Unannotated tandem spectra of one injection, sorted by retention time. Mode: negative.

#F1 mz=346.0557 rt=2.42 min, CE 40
m/z 60.0290[0.09],78.9580[0.77],96.9694[0.25],118.9180[0.10],125.0196[0.09],134.0474[0.20],214.0607[1.00],214.0869[0.40],300.9561[0.10],300.9934[0.43],304.7822[0.10],333.9877[0.09],346.0558[0.56]

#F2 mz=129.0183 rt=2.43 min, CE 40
m/z 58.8723[1.00],126.8323[0.94]

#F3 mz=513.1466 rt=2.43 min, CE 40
m/z 61.8890[0.15],71.0132[0.14],206.1705[0.14],217.7791[1.00],300.9839[0.31],513.1541[0.36]

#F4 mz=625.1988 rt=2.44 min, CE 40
m/z 75.8837[0.12],125.8638[0.11],157.0270[0.11],215.8629[1.00],215.8886[0.29],300.9834[0.38],382.9152[0.14]

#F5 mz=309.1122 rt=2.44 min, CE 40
m/z 59.0130[0.15],115.0045[0.12],146.0835[0.46],147.0679[0.12],215.8251[0.16],215.8713[0.22],300.9998[0.23],309.1154[1.00]

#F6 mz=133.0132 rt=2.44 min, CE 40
m/z 62.4114[1.00],109.1717[0.79],109.8950[0.71]

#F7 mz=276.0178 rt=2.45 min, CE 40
m/z 54.9505[0.27],160.8436[0.95],164.0332[0.63],186.0242[1.00],232.0253[0.41],248.0255[0.69],258.7836[0.32]

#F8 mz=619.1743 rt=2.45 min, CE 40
m/z 58.7752[0.17],62.3993[0.24],72.3646[0.17],134.1809[0.18],207.8399[0.16],215.5173[0.87],215.5434[1.00],300.9891[0.52],525.6409[0.22]

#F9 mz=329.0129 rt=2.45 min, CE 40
m/z 70.8848[0.45],111.0086[1.00],170.9419[0.53],191.0209[0.98],300.9917[0.87]

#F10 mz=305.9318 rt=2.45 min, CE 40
m/z 61.9872[1.00],98.0004[0.19],128.0354[0.17],143.0471[0.34],156.9813[0.10],216.8979[0.30],216.9252[0.37],253.7491[0.09],254.0802[0.14],272.0914[0.18],300.9888[0.20]

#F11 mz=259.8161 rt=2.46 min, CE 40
m/z 93.0344[0.22],119.0500[0.63],128.0354[0.46],130.0872[0.26],163.0405[0.23],180.0678[0.73],199.0073[0.40],217.2337[1.00],217.2605[0.51],221.8425[0.88],223.8420[0.60],259.8157[0.17]

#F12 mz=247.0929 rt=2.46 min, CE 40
m/z 88.0401[0.32],172.9265[0.25],172.9778[0.23],200.9737[0.24],218.0121[1.00],247.0967[0.46]

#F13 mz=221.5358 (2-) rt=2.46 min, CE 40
m/z 56.6599[0.22],59.0131[0.60],71.0130[0.36],75.0082[0.25],85.0289[0.38],87.7554[0.24],92.9953[0.68],100.1370[0.27],101.0240[0.37],113.0019[0.44],124.1710[0.31],174.9189[0.38],192.9307[1.00],202.9166[0.24],204.5160[0.29],206.0233[0.58],218.0351[0.28],240.7605[0.24],241.4436[0.24],275.8483[0.23],276.8918[0.28]

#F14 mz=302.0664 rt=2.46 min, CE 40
m/z 78.9584[0.76],85.0521[0.52],99.9256[0.49],242.0810[1.00]

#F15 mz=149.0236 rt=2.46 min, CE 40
m/z 62.3737[1.00],66.5203[0.82],90.3396[0.80],140.8475[0.92]

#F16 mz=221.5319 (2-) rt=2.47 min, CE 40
m/z 57.9617[0.23],62.3415[0.22],64.0994[0.24],71.0130[0.34],71.2039[0.24],82.1514[0.22],92.9952[0.48],101.0240[0.45],101.9301[0.23],103.9195[0.24],113.0018[0.49],141.5108[0.21],161.0451[0.30],174.9191[0.52],192.9303[1.00],202.4995[0.28],203.3479[0.20],206.0228[0.45],254.5759[0.25],300.9839[0.22],366.3072[0.21],420.9144[0.26]

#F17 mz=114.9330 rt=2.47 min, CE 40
m/z 52.8689[0.56],60.5589[0.58],62.4152[1.00],72.0724[0.66],73.5285[0.64],77.0484[0.65],90.6857[0.63],98.1886[0.56]

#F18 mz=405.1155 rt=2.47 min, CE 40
m/z 67.0386[0.16],111.0110[0.21],111.0185[0.73],214.9723[0.90],214.9992[1.00],274.9820[0.17],301.0047[0.43],379.0844[0.16],379.1437[0.16]

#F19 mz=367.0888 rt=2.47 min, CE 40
m/z 87.0081[0.20],105.9018[0.23],129.0200[0.28],220.0802[1.00],300.9988[0.38],348.9027[0.32]

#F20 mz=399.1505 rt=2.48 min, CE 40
m/z 300.9790[1.00],330.1045[0.90],352.3455[0.81],369.4043[0.73]

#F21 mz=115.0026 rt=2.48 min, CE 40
m/z 51.6669[0.87],75.5965[0.94],76.0273[0.90],93.6631[1.00],97.6626[0.99],98.1507[0.87],107.7058[0.95],108.1479[0.88]

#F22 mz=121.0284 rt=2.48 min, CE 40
m/z 62.3934[0.10],72.6593[0.06],73.4124[0.07],87.0271[0.08],87.2690[0.07],115.0159[0.06],121.0286[1.00]

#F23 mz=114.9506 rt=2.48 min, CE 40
m/z 62.3883[1.00],74.1676[0.64],81.8989[0.76]

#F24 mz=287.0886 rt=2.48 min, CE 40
m/z 75.1032[0.15],172.9794[0.16],210.1440[0.16],217.7503[1.00],241.0863[0.68],262.0657[0.18]

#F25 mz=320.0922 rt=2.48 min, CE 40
m/z 128.0355[0.21],130.9509[0.09],157.0626[0.18],190.1489[0.11],215.9615[1.00],250.2516[0.09],300.9957[0.19]

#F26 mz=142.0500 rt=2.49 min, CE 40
m/z 56.4577[0.58],62.3890[1.00],71.2168[0.71],99.3725[0.65],122.5130[0.56]

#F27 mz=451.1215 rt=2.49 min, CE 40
m/z 111.0199[1.00],254.7718[0.33],301.0025[0.76],330.7445[0.36]

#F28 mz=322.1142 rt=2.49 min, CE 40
m/z 97.9056[0.27],177.8198[0.29],216.9444[1.00],216.9697[0.83],300.9812[0.69],322.1186[0.35]

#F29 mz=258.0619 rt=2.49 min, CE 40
m/z 152.0709[0.21],184.8782[0.05],201.8383[0.05],211.9899[0.09],213.9594[0.07],219.8450[0.50],221.8421[1.00]

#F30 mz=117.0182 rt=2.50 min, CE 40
m/z 53.7330[0.54],62.3758[1.00],74.6232[0.57],101.1281[0.55],112.4427[0.65]

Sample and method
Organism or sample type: Triticum aestivum
Instrument: Thermo Q Exactive HF-X Orbitrap
Sample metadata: extract: 80% methanol; material: grain; method: negative polarity, C18; strain: Zhoumai 22; chromatography: Reversed phase; Thermo Hypersil GOLD C18 (100 x 2.1mm, 1.9um); sample source: wheat grains
Dataset: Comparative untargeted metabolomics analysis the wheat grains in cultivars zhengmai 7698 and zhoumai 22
